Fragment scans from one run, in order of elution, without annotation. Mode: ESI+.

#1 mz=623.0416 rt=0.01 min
(331.9519,0.053) (351.9604,0.045) (393.9701,0.130) (413.9773,0.087)
(415.9735,0.102) (455.9892,0.125) (475.9940,0.158) (477.9885,0.287)
(478.9914,0.040) (540.0063,0.794) (541.0087,0.104) (558.0184,0.281)
(623.0324,1.000)

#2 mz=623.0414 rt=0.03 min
(289.9457,0.046) (291.9373,0.048) (331.9548,0.055) (351.9604,0.039)
(393.9689,0.134) (413.9770,0.083) (415.9712,0.136) (455.9856,0.175)
(457.9843,0.046) (475.9944,0.168) (477.9894,0.285) (540.0063,0.814)
(541.0108,0.094) (558.0178,0.277) (623.0323,1.000)

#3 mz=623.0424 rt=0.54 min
(125.9919,0.045) (289.9428,0.056) (331.9538,0.108) (351.9607,0.071)
(393.9697,0.162) (413.9736,0.114) (415.9717,0.168) (455.9876,0.151)
(457.9818,0.054) (475.9921,0.188) (477.9897,0.353) (478.9871,0.047)
(540.0062,1.000) (541.0070,0.153) (558.0138,0.270)

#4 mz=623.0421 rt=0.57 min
(331.9536,0.072) (351.9617,0.077) (393.9695,0.197) (413.9781,0.109)
(415.9715,0.152) (455.9873,0.191) (457.9837,0.051) (475.9931,0.200)
(477.9886,0.439) (540.0046,1.000) (541.0088,0.104) (558.0161,0.318)
(559.0226,0.060)

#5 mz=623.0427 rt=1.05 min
(331.9533,0.100) (333.9491,0.047) (351.9567,0.076) (353.9589,0.051)
(393.9719,0.202) (395.9680,0.046) (413.9774,0.113) (415.9702,0.140)
(455.9876,0.174) (475.9945,0.198) (477.9877,0.344) (540.0068,1.000)
(541.0089,0.076) (558.0178,0.320)

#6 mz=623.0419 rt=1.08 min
(289.9443,0.050) (331.9530,0.065) (351.9566,0.057) (353.9561,0.046)
(391.9725,0.049) (393.9712,0.145) (413.9745,0.082) (415.9735,0.108)
(455.9870,0.167) (475.9926,0.186) (477.9907,0.386) (540.0055,1.000)
(541.0099,0.090) (558.0172,0.274)

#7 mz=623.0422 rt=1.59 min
(269.9368,0.053) (291.9412,0.044) (331.9554,0.089) (351.9617,0.085)
(391.9726,0.043) (393.9709,0.166) (395.9650,0.055) (413.9778,0.139)
(415.9742,0.102) (455.9894,0.177) (457.9802,0.062) (475.9951,0.209)
(477.9890,0.401) (478.9857,0.049) (540.0064,1.000) (541.0064,0.135)
(558.0162,0.315)

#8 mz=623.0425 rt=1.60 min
(125.9919,0.049) (331.9539,0.078) (351.9595,0.054) (393.9709,0.143)
(413.9755,0.113) (415.9715,0.115) (455.9855,0.173) (457.9843,0.053)
(475.9919,0.184) (477.9898,0.338) (478.9843,0.066) (540.0067,1.000)
(541.0057,0.105) (558.0167,0.352)

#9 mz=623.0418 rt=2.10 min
(331.9533,0.086) (351.9610,0.058) (393.9705,0.155) (413.9774,0.096)
(415.9737,0.139) (455.9877,0.133) (457.9806,0.049) (475.9935,0.176)
(477.9913,0.347) (540.0051,1.000) (541.0088,0.093) (558.0170,0.254)

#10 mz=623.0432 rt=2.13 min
(269.9366,0.047) (289.9453,0.051) (331.9539,0.080) (333.9543,0.045)
(351.9626,0.055) (353.9599,0.052) (393.9699,0.171) (413.9741,0.116)
(415.9711,0.106) (455.9877,0.158) (457.9793,0.048) (475.9902,0.169)
(477.9892,0.360) (478.9883,0.041) (540.0067,1.000) (541.0106,0.137)
(558.0166,0.252) (559.0206,0.056)

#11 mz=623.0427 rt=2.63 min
(289.9430,0.060) (331.9525,0.081) (393.9728,0.172) (395.9691,0.070)
(413.9770,0.092) (415.9718,0.178) (455.9882,0.176) (457.9823,0.053)
(475.9952,0.239) (477.9903,0.352) (540.0054,1.000) (541.0103,0.102)
(558.0172,0.324)

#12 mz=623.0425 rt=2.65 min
(331.9543,0.079) (351.9591,0.084) (393.9701,0.179) (413.9749,0.118)
(415.9729,0.115) (455.9863,0.171) (457.9830,0.064) (475.9940,0.207)
(477.9899,0.314) (540.0073,1.000) (541.0080,0.134) (558.0192,0.342)
(559.0165,0.067)

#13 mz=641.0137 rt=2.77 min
(514.3785,0.323) (602.0236,1.000) (641.0198,0.315)

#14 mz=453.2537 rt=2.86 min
(86.0961,0.231) (120.0809,1.000) (121.0847,0.084) (157.0959,0.047)
(157.1304,0.043) (173.0924,0.076) (175.1196,0.066) (201.0897,0.045)
(215.1142,0.043) (233.1659,0.592) (234.1654,0.119) (243.1454,0.110)
(257.1621,0.041) (261.1593,0.258) (271.1417,0.076) (354.1803,0.042)
(445.2525,0.333) (446.2577,0.079)

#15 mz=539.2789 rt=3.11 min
(86.0970,0.056) (120.0804,1.000) (121.0836,0.061) (175.1166,0.059)
(233.1663,0.165) (234.1649,0.088) (274.1183,0.098) (320.1216,0.394)
(321.1261,0.076) (387.1986,0.088) (388.2285,0.168) (405.2136,0.065)
(433.2094,0.075) (434.2099,0.061) (445.2516,0.336) (446.2518,0.091)
(453.2445,0.065) (504.2415,0.093)

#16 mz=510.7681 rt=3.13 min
(86.0963,0.185) (120.0799,0.113) (157.1341,0.057) (175.1177,0.075)
(185.1289,0.087) (217.0941,0.047) (235.1076,1.000) (236.1101,0.155)
(243.1473,0.050) (263.1028,0.685) (264.1062,0.098) (376.1868,0.177)
(377.1885,0.044) (379.7119,0.040) (388.2314,0.058) (445.2516,0.395)
(446.2523,0.108) (447.2231,0.062)

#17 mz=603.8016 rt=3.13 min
(120.0803,0.580) (235.1089,0.136) (284.0888,0.489) (302.0981,0.507)
(320.1248,0.126) (388.2290,0.164) (403.1609,0.481) (421.1717,0.258)
(431.1557,0.498) (445.2514,0.907) (446.2548,0.172) (449.1672,0.245)
(534.2552,0.236) (544.2393,0.344) (562.2513,0.223) (563.2524,0.116)
(574.2939,1.000) (575.2955,0.244)

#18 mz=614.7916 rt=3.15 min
(378.7711,0.785) (464.2381,0.722) (466.8947,0.899) (471.9149,0.899)
(606.2583,1.000)

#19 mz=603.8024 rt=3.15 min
(120.0808,0.664) (233.1654,0.122) (284.0876,0.417) (302.0976,0.592)
(370.1599,0.110) (403.1615,0.526) (421.1721,0.289) (431.1561,0.439)
(432.1600,0.122) (445.2524,0.792) (446.2529,0.187) (449.1654,0.323)
(516.2469,0.127) (534.2563,0.273) (544.2416,0.318) (562.2505,0.214)
(574.2943,1.000) (575.2968,0.254)

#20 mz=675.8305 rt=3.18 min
(102.0544,0.159) (145.0596,0.136) (187.0709,0.098) (274.1027,0.322)
(331.1263,0.091) (428.1428,0.230) (445.2519,0.423) (446.1504,0.269)
(574.2961,0.394) (575.2133,0.104) (575.2964,0.100) (593.2200,0.212)
(594.2213,0.106) (603.7881,0.096) (645.3331,1.000) (646.3334,0.326)
(666.8126,0.166) (667.3106,0.096)

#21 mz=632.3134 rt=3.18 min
(159.0748,0.375) (187.0707,0.901) (244.0923,0.270) (261.1608,0.185)
(320.1235,0.183) (359.1214,0.287) (388.2312,0.251) (445.2530,0.849)
(478.1920,0.359) (488.1775,0.185) (506.1855,0.456) (539.7637,0.158)
(574.2961,1.000) (575.3066,0.194) (591.2767,0.191) (601.2628,0.171)
(619.2748,0.284) (623.2967,0.189)

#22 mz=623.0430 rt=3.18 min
(331.9532,0.083) (351.9627,0.066) (393.9695,0.134) (413.9767,0.088)
(415.9724,0.102) (455.9867,0.209) (475.9954,0.144) (477.9891,0.383)
(540.0063,1.000) (541.0109,0.107) (558.0172,0.264)

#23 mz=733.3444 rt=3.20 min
(175.1186,0.228) (203.0655,0.190) (242.0771,0.227) (260.0887,0.204)
(361.1342,0.206) (389.1297,0.602) (445.2506,0.755) (561.1817,0.328)
(574.2949,0.645) (575.2922,0.193) (632.2980,0.346) (632.8010,0.202)
(644.0128,0.345) (645.3327,1.000) (646.3347,0.403) (708.2496,0.230)
(709.2542,0.189) (724.8289,0.205)

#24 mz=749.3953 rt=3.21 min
(233.1650,0.551) (234.1636,0.340) (261.1606,0.984) (289.1508,0.635)
(332.1978,0.804) (418.1933,1.000) (461.2378,0.732) (472.2215,0.408)
(489.2321,0.895) (518.2592,0.326) (632.3058,0.321) (694.7875,0.406)
(695.2960,0.344) (734.8012,0.376) (743.2949,0.799) (743.7991,0.663)
(745.3220,0.401) (745.8287,0.583)

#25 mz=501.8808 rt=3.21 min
(86.0963,0.253) (120.0802,0.297) (130.0495,0.235) (158.0925,0.189)
(175.0717,0.267) (175.1194,0.527) (185.0558,0.183) (264.0728,0.194)
(300.0670,0.388) (388.2303,0.354) (416.1432,0.221) (434.5209,0.210)
(445.2509,1.000) (446.2546,0.342) (463.5285,0.801) (463.8612,0.537)
(472.2166,0.201) (495.8649,0.250)

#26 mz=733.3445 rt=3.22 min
(187.0708,0.264) (242.0768,0.189) (260.0885,0.142) (361.1364,0.168)
(389.1298,0.452) (445.2510,0.646) (446.2560,0.152) (543.1681,0.132)
(561.1790,0.307) (574.2943,0.552) (575.2991,0.157) (632.3002,0.271)
(632.8054,0.180) (645.3305,1.000) (646.3347,0.313) (708.2486,0.273)
(724.3262,0.221) (724.8265,0.157)

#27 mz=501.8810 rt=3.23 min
(70.0645,0.136) (88.0391,0.309) (102.0545,0.151) (120.0810,0.279)
(175.0698,0.467) (175.1192,0.248) (243.1453,0.154) (264.0749,0.359)
(300.0666,0.204) (388.2283,0.228) (416.1449,0.213) (434.5193,0.204)
(445.2507,1.000) (446.2497,0.291) (463.5289,0.600) (463.8609,0.359)
(472.2182,0.268) (495.8721,0.235)

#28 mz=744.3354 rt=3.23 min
(418.1932,1.000) (644.0139,0.791) (735.8243,0.819)

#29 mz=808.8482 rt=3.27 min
(274.1860,0.151) (442.1591,0.274) (445.2518,0.523) (446.2550,0.317)
(499.1856,0.222) (540.1350,0.297) (574.2949,0.484) (645.3297,1.000)
(646.3271,0.306) (647.3354,0.201) (666.8124,0.141) (667.3121,0.147)
(758.4110,0.352) (759.8456,0.837) (760.3490,0.713) (760.8373,0.236)
(761.2925,0.134) (799.8317,0.218)

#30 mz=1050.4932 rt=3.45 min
(418.1896,0.258) (431.1476,0.161) (489.2315,0.953) (490.2310,0.230)
(534.2589,0.192) (562.2489,0.351) (563.2487,0.244) (602.3193,0.354)
(615.2761,0.394) (633.2869,1.000) (634.2924,0.339) (744.3290,0.260)
(762.3356,0.763) (763.3281,0.335) (819.3520,0.345) (876.3699,0.382)
(933.3976,0.351) (1032.4637,0.192)

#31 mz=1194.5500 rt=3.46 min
(759.3283,0.586) (777.3380,0.600) (906.3868,1.000) (963.4190,0.557)
(1176.5118,0.421) (1177.5243,0.436)

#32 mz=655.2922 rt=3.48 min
(72.0812,0.229) (118.0857,0.468) (129.1031,0.257) (175.0713,0.220)
(175.1065,1.000) (232.1302,0.186) (242.0752,0.230) (271.1412,0.255)
(289.1502,0.663) (361.1311,0.207) (389.1299,0.292) (400.1811,0.223)
(418.1953,0.744) (471.2218,0.187) (489.2310,0.941) (490.2414,0.177)
(543.1708,0.195) (602.3135,0.269)

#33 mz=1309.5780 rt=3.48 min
(602.3050,0.572) (603.3304,0.565) (749.3838,0.460) (823.3439,0.429)
(892.3704,0.609) (893.3726,0.565) (1021.4095,1.000) (1022.4142,0.802)
(1078.4415,0.484) (1192.4714,0.398) (1291.5404,0.497)

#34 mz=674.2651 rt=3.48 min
(524.3890,0.466) (573.2319,0.649) (607.7256,0.549) (616.7452,1.000)
(617.2363,0.710) (624.7255,0.588) (625.2166,0.466) (654.6915,0.458)
(665.2393,0.534)

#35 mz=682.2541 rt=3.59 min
(235.1161,0.366) (434.1401,0.388) (483.1650,0.331) (616.2330,1.000)
(616.7335,0.463) (622.0419,0.440) (629.7192,0.463) (630.2056,0.446)
(630.7228,0.668) (638.7238,0.628) (639.2294,0.731) (639.7042,0.383)
(673.2454,0.394) (673.7227,0.474) (674.3262,0.326)

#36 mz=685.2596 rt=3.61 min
(87.0541,0.056) (120.0808,0.123) (377.0201,0.063) (434.1490,0.051)
(580.2377,0.040) (614.1961,0.041) (622.0257,0.042) (639.2198,0.046)
(639.7297,0.053) (642.2068,0.041) (673.2272,0.079) (673.7403,0.057)
(682.2411,1.000) (682.6838,0.048) (682.7457,0.884) (683.2459,0.231)
(683.7421,0.167) (685.2500,0.181)

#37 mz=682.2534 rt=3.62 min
(120.0826,0.801) (331.1286,0.418) (359.1206,0.534) (489.1492,0.411)
(491.6703,0.534) (556.1910,0.555) (630.2063,0.418) (644.0168,0.767)
(674.2421,1.000)

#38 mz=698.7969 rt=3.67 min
(120.0803,0.442) (121.0843,0.052) (159.0781,0.070) (177.0866,1.000)
(178.0905,0.083) (235.1099,0.132) (295.1456,0.054) (306.1401,0.070)
(324.1557,0.307) (325.1603,0.061) (382.1751,0.084) (471.2306,0.057)
(497.1955,0.097) (610.7430,0.086) (611.2405,0.092) (645.7551,0.090)
(654.2553,0.067) (657.2935,0.049)

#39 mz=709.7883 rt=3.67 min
(120.0805,0.883) (177.0871,1.000) (235.1053,0.202) (240.1337,0.141)
(268.1284,0.074) (324.1530,0.276) (325.1620,0.068) (346.1344,0.097)
(382.1743,0.141) (474.6718,0.100) (497.1982,0.129) (621.7401,0.083)
(642.7517,0.073) (665.2578,0.137) (666.2562,0.074) (700.7759,0.131)
(701.2690,0.135) (701.7717,0.133)

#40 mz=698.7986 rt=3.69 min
(120.0807,0.526) (121.0840,0.069) (177.0868,1.000) (178.0902,0.074)
(207.1125,0.041) (235.1068,0.121) (240.1342,0.076) (268.1286,0.057)
(324.1554,0.331) (337.1512,0.050) (382.1732,0.126) (439.1993,0.048)
(497.1966,0.119) (498.1989,0.045) (610.7479,0.063) (611.2455,0.124)
(654.2621,0.078) (654.7625,0.057)

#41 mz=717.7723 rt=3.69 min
(120.0820,0.443) (177.0863,0.396) (469.6628,0.433) (527.1764,0.330)
(584.2025,0.352) (629.7178,0.290) (673.2419,0.322) (673.7385,0.552)
(674.2314,0.341) (682.2402,1.000) (682.7464,0.834) (683.2472,0.325)
(700.2476,0.270) (708.7589,0.681) (709.2582,0.395) (709.7628,0.757)
(710.2454,0.380) (710.7613,0.306)

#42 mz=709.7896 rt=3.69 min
(120.0800,0.747) (121.0840,0.086) (177.0875,1.000) (235.1074,0.198)
(268.1303,0.057) (324.1550,0.279) (346.1368,0.128) (354.1750,0.071)
(382.1715,0.101) (497.1954,0.065) (548.2024,0.057) (548.7014,0.075)
(550.2251,0.094) (665.2537,0.106) (665.7502,0.074) (679.2703,0.071)
(700.7747,0.063) (701.2670,0.082)

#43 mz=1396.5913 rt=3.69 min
(657.2887,0.347) (740.2830,0.183) (869.3333,0.407) (870.3374,0.142)
(926.3467,0.249) (927.3588,0.132) (1073.4160,0.893) (1074.4225,0.596)
(1075.4216,0.264) (1220.4866,0.690) (1221.4899,0.349) (1222.4894,0.189)
(1307.5217,0.271) (1308.5270,0.155) (1309.5211,0.124) (1378.5593,0.119)
(1379.5541,0.125) (1396.5715,1.000)

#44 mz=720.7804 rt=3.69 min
(120.0802,0.029) (469.6597,0.037) (682.2418,0.030) (682.7391,0.040)
(709.2486,0.038) (709.7545,0.022) (717.7582,1.000) (718.2603,0.915)
(718.7634,0.408) (719.2606,0.145)

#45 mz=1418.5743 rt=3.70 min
(1415.9149,1.000) (1416.9885,0.763) (1417.0677,0.776)

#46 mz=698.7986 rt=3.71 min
(120.0801,0.637) (159.0759,0.063) (177.0868,1.000) (178.0883,0.051)
(207.1109,0.051) (235.1082,0.131) (240.1360,0.104) (268.1304,0.060)
(324.1566,0.178) (325.1570,0.042) (337.1489,0.054) (382.1714,0.097)
(497.1982,0.119) (528.2408,0.047) (610.7532,0.044) (611.2473,0.069)
(612.2443,0.039) (636.7424,0.051)

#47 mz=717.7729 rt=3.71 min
(177.0853,0.450) (324.1540,0.534) (382.1866,0.257) (469.6587,0.489)
(497.2031,0.505) (527.1769,0.652) (527.6682,0.437) (674.2467,0.373)
(674.7436,0.280) (675.2438,0.325) (682.2381,1.000) (682.7443,0.945)
(700.2498,0.440) (708.7465,0.694) (709.2493,0.781) (709.7850,0.366)
(710.2526,0.527) (710.7719,0.366)

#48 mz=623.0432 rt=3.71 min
(331.9568,0.086) (351.9581,0.050) (393.9695,0.149) (395.9614,0.052)
(413.9789,0.080) (415.9716,0.120) (455.9877,0.133) (457.9818,0.061)
(475.9947,0.191) (477.9890,0.362) (478.9841,0.078) (540.0070,1.000)
(541.0049,0.083) (558.0170,0.280)

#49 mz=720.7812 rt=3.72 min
(240.1338,0.028) (435.1646,0.028) (469.6539,0.050) (470.1639,0.024)
(527.1813,0.068) (527.6883,0.039) (576.1894,0.023) (584.6865,0.043)
(630.2091,0.032) (673.7368,0.023) (674.2830,0.026) (682.7416,0.057)
(710.2632,0.036) (717.3165,0.026) (717.7582,0.746) (718.2595,1.000)
(718.7491,0.597) (719.2586,0.304)

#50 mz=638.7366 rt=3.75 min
(120.0812,0.319) (166.0855,0.097) (440.1431,0.077) (448.1377,0.082)
(454.1356,0.146) (483.1548,0.093) (491.6577,0.098) (492.1698,0.078)
(505.1541,0.130) (542.1838,0.225) (556.1852,0.130) (556.6871,0.133)
(565.1893,1.000) (565.6926,0.474) (566.1981,0.172) (602.0121,0.087)
(630.2107,0.228) (630.7048,0.084)

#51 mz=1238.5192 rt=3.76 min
(611.2419,0.181) (612.2386,0.078) (740.2818,0.687) (741.2888,0.223)
(742.2919,0.113) (869.3234,0.603) (870.3314,0.193) (926.3528,0.532)
(927.3558,0.184) (928.3435,0.084) (971.3663,0.084) (1045.4318,0.125)
(1073.4152,1.000) (1074.4207,0.566) (1075.4224,0.173) (1220.4829,0.158)
(1221.4843,0.133) (1222.4736,0.076)

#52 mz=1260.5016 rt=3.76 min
(226.9458,0.164) (644.0123,1.000) (715.9964,0.167) (1073.4174,0.204)
(1183.8090,0.159) (1239.5088,0.180)

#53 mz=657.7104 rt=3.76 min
(303.1935,0.382) (635.1893,0.332) (641.7032,0.305) (648.6893,1.000)
(649.1890,0.553) (649.7051,0.733)

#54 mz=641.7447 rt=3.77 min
(120.0809,0.166) (166.0867,0.053) (440.1472,0.048) (448.1394,0.035)
(483.1544,0.035) (491.6566,0.062) (492.1613,0.031) (505.1655,0.034)
(542.1964,0.037) (556.1906,0.052) (565.1937,0.166) (565.6871,0.156)
(566.6942,0.030) (638.7250,1.000) (639.2265,0.656) (639.7261,0.343)
(640.2236,0.102) (641.7377,0.090)

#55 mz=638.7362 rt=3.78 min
(120.0803,0.918) (166.0833,0.152) (321.0506,0.140) (454.1350,0.263)
(482.6511,0.260) (505.6592,0.165) (506.1567,0.171) (542.1859,0.500)
(542.6939,0.404) (556.1855,0.158) (556.6812,0.310) (565.1877,1.000)
(565.6964,0.325) (566.2012,0.154) (602.0268,0.231) (622.0300,0.165)
(629.7166,0.190) (630.2071,0.423)

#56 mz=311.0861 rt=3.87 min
(68.0502,0.033) (92.0490,0.460) (108.0442,0.587) (109.0477,0.056)
(126.0658,0.042) (127.0494,0.085) (140.0446,0.035) (141.0525,0.058)
(154.0595,0.111) (155.0710,0.044) (156.0107,0.300) (156.0761,1.000)
(157.0790,0.065) (173.0584,0.143) (218.0253,0.074) (230.0795,0.054)
(245.1017,0.098) (311.0854,0.039)

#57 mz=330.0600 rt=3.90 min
(108.0455,0.407) (136.0771,0.398) (154.0573,0.436) (156.0114,0.678)
(156.0741,0.806) (157.0765,0.355) (174.0889,0.360) (188.9188,0.460)
(193.0334,0.313) (212.0323,0.327) (215.1170,0.332) (218.0247,0.630)
(230.0564,0.280) (234.0294,0.299) (255.1191,0.351) (311.0785,1.000)
(312.0840,0.427) (315.1339,0.806)

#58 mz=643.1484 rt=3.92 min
(308.8563,0.047) (311.0798,0.162) (333.0624,1.000) (334.0665,0.260)
(335.0567,0.118) (447.0032,0.047) (602.0234,0.104)

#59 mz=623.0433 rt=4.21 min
(290.9264,0.055) (331.9532,0.082) (351.9611,0.066) (393.9727,0.151)
(395.9622,0.043) (413.9793,0.130) (415.9735,0.131) (455.9889,0.138)
(457.9789,0.065) (475.9933,0.191) (477.9884,0.367) (540.0052,1.000)
(541.0085,0.083) (558.0176,0.278) (559.0198,0.043)

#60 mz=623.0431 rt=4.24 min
(289.9444,0.064) (331.9508,0.058) (351.9599,0.077) (353.9542,0.058)
(393.9691,0.132) (413.9746,0.105) (415.9730,0.144) (455.9866,0.129)
(457.9827,0.042) (475.9922,0.193) (477.9897,0.289) (540.0060,1.000)
(541.0103,0.076) (558.0157,0.272)

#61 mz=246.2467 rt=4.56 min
(70.0649,0.755) (84.9588,0.119) (88.0748,0.922) (102.0913,0.345)
(104.0704,0.091) (106.0845,0.273) (124.0873,0.086) (184.2048,0.138)
(228.2331,1.000)

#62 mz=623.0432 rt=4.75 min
(331.9520,0.130) (351.9579,0.044) (353.9546,0.048) (373.9665,0.051)
(393.9707,0.172) (413.9767,0.090) (415.9751,0.140) (455.9873,0.181)
(457.9790,0.047) (475.9930,0.153) (477.9877,0.355) (478.9867,0.039)
(540.0052,1.000) (541.0090,0.109) (558.0154,0.324)

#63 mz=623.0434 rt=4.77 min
(289.9471,0.057) (291.9377,0.052) (331.9529,0.101) (351.9605,0.069)
(353.9556,0.042) (393.9700,0.144) (413.9764,0.111) (415.9708,0.123)
(455.9870,0.166) (457.9854,0.041) (475.9930,0.205) (477.9895,0.326)
(540.0067,1.000) (541.0098,0.098) (558.0155,0.282)

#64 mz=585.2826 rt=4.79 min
(267.1162,0.100) (282.1117,0.096) (285.1238,0.605) (286.1269,0.167)
(287.1385,0.421) (299.1399,1.000) (300.1437,0.237) (301.1541,0.142)
(302.1624,0.081) (456.1912,0.081) (490.2091,0.069) (508.2320,0.108)
(550.2377,0.077) (551.2378,0.092) (558.0181,0.080) (568.2466,0.457)
(569.2520,0.141) (570.2589,0.124)

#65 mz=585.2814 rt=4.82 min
(174.0913,0.055) (227.1195,0.085) (241.1353,0.050) (267.1138,0.165)
(282.1112,0.129) (285.1230,0.796) (286.1283,0.202) (287.1375,0.350)
(288.1402,0.098) (299.1393,1.000) (300.1424,0.252) (301.1529,0.142)
(490.2133,0.063) (495.2231,0.056) (508.2213,0.080) (550.2343,0.090)
(568.2451,0.498) (569.2466,0.206)

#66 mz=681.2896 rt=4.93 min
(152.0703,0.085) (255.1815,0.029) (267.1065,0.030) (271.1463,0.045)
(285.1218,0.032) (286.1324,0.032) (287.1379,0.038) (299.1378,0.967)
(300.1412,0.390) (369.1475,0.032) (370.1358,0.031) (411.1511,0.071)
(429.1667,1.000) (430.1718,0.283) (431.1679,0.072) (622.0300,0.039)
(649.2600,0.030) (668.1931,0.033)

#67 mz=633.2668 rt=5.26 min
(190.0858,0.045) (205.0983,0.115) (255.1107,0.104) (283.1090,0.055)
(286.1285,0.086) (291.0945,0.034) (299.0922,0.037) (299.1382,1.000)
(300.1402,0.175) (301.1172,0.079) (302.1187,0.031) (326.1234,0.034)
(327.1339,0.098) (383.1614,0.037) (399.1426,0.035) (409.1366,0.032)
(427.1531,0.087) (429.1660,0.112)

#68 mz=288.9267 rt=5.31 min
(84.9592,0.071) (90.9783,0.075) (116.9854,0.052) (118.0847,0.104)
(122.0809,0.146) (133.9691,0.061) (152.9451,0.048) (210.2204,0.053)
(239.9466,0.046) (242.2475,1.000) (243.2528,0.198) (272.2585,0.097)

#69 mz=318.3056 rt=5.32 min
(70.0653,0.184) (88.0757,0.192) (102.0903,0.239) (132.1005,0.036)
(146.1169,0.056) (184.1697,0.023) (212.2373,0.032) (214.9172,0.024)
(238.2533,0.020) (256.2637,1.000) (257.2661,0.143) (258.2675,0.040)
(300.2917,0.091) (318.3011,0.376)

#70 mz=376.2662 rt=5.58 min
(125.0703,0.225) (126.0549,0.151) (191.1171,0.092) (208.1441,0.215)
(209.1282,0.687) (210.1297,0.110) (218.1292,0.413) (219.1137,0.146)
(274.1965,0.058) (275.1764,0.407) (276.1784,0.065) (292.2011,1.000)
(293.1862,0.484) (294.1898,0.097) (302.1859,0.845) (303.1889,0.182)
(343.2246,0.037) (358.2514,0.047)

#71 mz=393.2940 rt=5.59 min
(99.9868,0.041) (125.0703,0.066) (209.1261,0.075) (209.1448,0.066)
(218.1312,0.090) (275.1790,0.074) (290.8442,0.042) (292.2039,0.196)
(293.1859,0.187) (294.1920,0.069) (301.8906,0.041) (302.1839,0.304)
(327.0543,0.036) (362.1395,0.039) (376.2590,1.000) (377.2625,0.219)
(378.2624,0.046)

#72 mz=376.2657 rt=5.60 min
(57.0702,0.061) (125.0705,0.238) (126.0558,0.166) (191.1172,0.104)
(208.1450,0.310) (209.1281,0.831) (210.1304,0.161) (218.1288,0.471)
(219.1160,0.152) (260.1472,0.046) (274.1888,0.049) (275.1758,0.538)
(276.1789,0.059) (292.2015,1.000) (293.1908,0.429) (302.1855,0.944)
(303.1891,0.166) (358.2504,0.100)

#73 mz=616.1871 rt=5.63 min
(393.9737,0.122) (475.9900,0.077) (477.9819,0.171) (540.0023,0.345)
(557.1614,0.420) (558.0299,0.070) (558.1646,0.264) (614.1805,0.156)
(616.1837,1.000)

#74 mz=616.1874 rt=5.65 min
(269.9301,0.090) (329.9537,0.079) (332.9420,0.086) (349.9678,0.085)
(393.9709,0.136) (413.9742,0.083) (444.9653,0.087) (455.9802,0.164)
(475.9908,0.130) (477.9919,0.215) (540.0061,0.548) (557.1646,1.000)
(558.0312,0.286) (558.1644,0.204) (561.2490,0.090) (614.1837,0.314)

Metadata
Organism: Homo sapiens
Mass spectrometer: maXis
Sample: material: blood serum; clinical group: inflammatory bowel disease
Dataset: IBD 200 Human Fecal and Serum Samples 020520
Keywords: human, fecal, IBD
Repository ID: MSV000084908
